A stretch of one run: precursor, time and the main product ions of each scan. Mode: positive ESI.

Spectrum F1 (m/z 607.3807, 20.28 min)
71.0843 3, 135.0920 3,
311.1254 2, 315.1415 1,
346.2143 2, 471.3050 2,
483.0437 1, 548.3733 1,
549.3406 3, 607.3811 100

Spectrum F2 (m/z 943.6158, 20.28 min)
185.0749 1, 227.1951 1,
311.1537 1, 537.9044 2,
626.1146 1, 740.8530 2,
809.1592 1, 825.5936 1,
878.9838 1, 943.6168 100

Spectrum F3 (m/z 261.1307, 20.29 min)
102.0915 2, 135.1140 13,
235.9419 2, 249.2957 2,
261.1292 100

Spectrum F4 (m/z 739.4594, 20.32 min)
67.0152 1, 89.0587 2,
221.1387 2, 288.9175 1,
463.0658 1, 570.3173 1,
674.6486 1, 695.4216 2,
732.9481 1, 739.4590 100

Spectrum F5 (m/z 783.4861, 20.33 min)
184.0726 9, 232.1272 2,
385.2110 2, 421.2426 1,
541.4127 1, 571.3605 2,
723.4882 2, 724.4817 2,
739.4472 1, 783.4847 100

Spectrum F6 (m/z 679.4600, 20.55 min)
67.0148 1, 69.0434 1,
89.0599 3, 133.0851 1,
138.0250 1, 226.9507 2,
366.1583 1, 593.3477 2,
663.4525 2, 679.4605 100

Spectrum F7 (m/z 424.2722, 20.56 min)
62.9816 3, 72.0794 2,
85.1033 4, 90.9754 4,
129.0532 2, 198.9642 2,
273.0243 2, 365.2431 2,
382.3909 2, 424.2723 100

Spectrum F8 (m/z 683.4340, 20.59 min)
89.0607 2, 90.9782 2,
95.0865 3, 327.9324 4,
341.1486 1, 418.8863 2,
459.2780 3, 626.8735 2,
662.3958 2, 683.4328 100

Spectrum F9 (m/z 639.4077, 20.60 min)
71.0835 4, 73.0640 3,
89.0589 4, 109.0990 3,
227.2029 4, 316.2168 4,
605.3691 4, 609.9198 4,
618.3554 3, 639.4077 100

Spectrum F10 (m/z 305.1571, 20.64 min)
90.9772 11, 119.0860 3,
159.1178 5, 198.9615 2,
242.9855 7, 249.1765 2,
260.2166 2, 270.2315 5,
273.1058 2, 305.1573 100

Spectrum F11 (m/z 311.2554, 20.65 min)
60.0794 31, 88.0736 19,
92.0588 13, 97.0989 34,
106.9504 29, 125.1212 36,
146.9108 40, 172.9861 14,
240.2305 19, 311.2557 100

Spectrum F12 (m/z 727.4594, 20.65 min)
133.0475 3, 171.1072 4,
275.1628 4, 343.1298 3,
455.1820 4, 456.8469 4,
686.4343 16, 687.4344 3,
713.4963 3, 727.4599 100

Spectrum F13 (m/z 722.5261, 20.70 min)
60.0549 4, 60.0807 100,
61.0842 7, 85.1010 2,
89.0595 3, 133.0863 3

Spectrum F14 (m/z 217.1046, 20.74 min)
92.9449 5, 103.0251 9,
111.0438 13, 151.0150 4,
158.1515 27, 158.9665 7,
181.9853 3, 217.1039 100

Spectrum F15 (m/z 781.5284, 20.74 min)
123.0415 3, 233.1740 4,
265.1418 4, 311.1275 4,
389.3032 5, 391.2818 4,
510.8336 5, 609.3895 3,
659.9077 3, 781.5273 100

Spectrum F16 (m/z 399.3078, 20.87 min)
80.9474 4, 85.0996 4,
109.9764 2, 154.0836 3,
220.8355 6, 297.2974 2,
312.2942 2, 339.1554 3,
352.6710 3, 399.3077 100

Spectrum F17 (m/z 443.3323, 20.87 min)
85.0993 4, 90.9761 14,
97.1003 4, 168.1057 6,
194.1277 4, 240.9116 5,
285.1832 7, 347.2928 4,
411.2789 5, 443.3333 100

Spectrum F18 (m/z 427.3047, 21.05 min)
71.0843 4, 90.9762 24,
158.9602 7, 171.0027 5,
200.9768 8, 282.2815 4,
301.1387 6, 315.1197 8,
325.2890 5, 427.3022 100

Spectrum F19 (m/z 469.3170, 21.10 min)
123.0774 10, 129.9867 8,
179.1445 5, 193.1140 6,
251.1248 5, 397.2537 7,
402.2386 6, 439.3116 7,
445.2645 4, 469.3152 100

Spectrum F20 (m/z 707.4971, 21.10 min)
99.1164 8, 159.1185 6,
211.0931 9, 392.3157 5,
463.2756 7, 473.7387 6,
540.6630 7, 608.3920 5,
664.4530 10, 707.4896 100

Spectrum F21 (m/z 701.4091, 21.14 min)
89.0616 9, 127.1452 6,
133.0840 12, 177.1116 7,
221.1385 10, 294.9426 6,
430.9160 14, 544.7571 6,
669.3732 7, 701.4092 100

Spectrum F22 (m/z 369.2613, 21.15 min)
60.0791 6, 90.9766 10,
109.0995 11, 123.0425 11,
149.1296 7, 197.0453 18,
310.3073 5, 329.2453 5,
339.2080 19, 369.2625 100

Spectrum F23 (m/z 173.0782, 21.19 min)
70.0647 100, 70.0901 6,
98.9572 69, 128.8276 26,
146.0846 21, 146.1016 5

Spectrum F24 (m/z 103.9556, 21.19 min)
60.0803 100, 61.0856 26,
64.9757 29

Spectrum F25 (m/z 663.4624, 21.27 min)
226.9513 4, 495.2642 5,
496.2616 4, 535.4248 2,
550.8332 2, 551.3263 7,
552.3278 3, 607.3909 20,
608.3924 5, 663.4642 100

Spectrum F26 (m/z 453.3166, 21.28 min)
71.0844 6, 114.0563 5,
155.1419 6, 156.1362 7,
199.1053 8, 251.1223 12,
318.7893 22, 382.2719 5,
413.2673 10, 453.3174 100

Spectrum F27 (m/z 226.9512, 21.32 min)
90.9754 100, 91.9381 10,
92.9787 10, 96.0900 40,
112.0727 21, 137.0797 24,
141.9810 40, 156.8874 22,
184.1131 30, 209.0302 9

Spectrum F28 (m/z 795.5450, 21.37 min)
111.0037 3, 130.1581 2,
175.0935 2, 200.9515 2,
299.1994 2, 339.1783 2,
509.3265 2, 551.3539 3,
593.8113 3, 795.5421 100

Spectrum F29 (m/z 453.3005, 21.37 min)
81.0686 8, 95.0828 5,
146.9114 6, 187.0394 6,
187.0816 6, 275.8018 5,
290.7930 5, 318.7882 6,
363.7842 8, 453.2980 100

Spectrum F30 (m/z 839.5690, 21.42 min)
410.8530 5, 450.8668 4,
483.3395 3, 506.3853 3,
605.4686 3, 641.3173 5,
654.5502 3, 703.8609 3,
823.2644 4, 839.5687 100

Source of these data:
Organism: Homo sapiens
Mass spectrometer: 6540 Q-TOF LC/MS
Study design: Human MAIT cells from healthy donors were stimulated for 16 h with cytokines (IL-12/IL-18), anti-CD3/CD28 antibodies or both, and compared with unstimulated cells. The study asks how TCR-dependent and TCR-independent stimulation change the intracellular metabolome.
Preparation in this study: Intracellular metabolites extracted with cold acetonitrile/water and methanol:ACN:water; HSS T3 C18 reversed-phase UPLC, Agilent 6540 Q-TOF, positive mode, data-dependent MS/MS.
Material: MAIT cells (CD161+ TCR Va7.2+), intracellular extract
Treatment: unstimulated control
Time: 16 h
Data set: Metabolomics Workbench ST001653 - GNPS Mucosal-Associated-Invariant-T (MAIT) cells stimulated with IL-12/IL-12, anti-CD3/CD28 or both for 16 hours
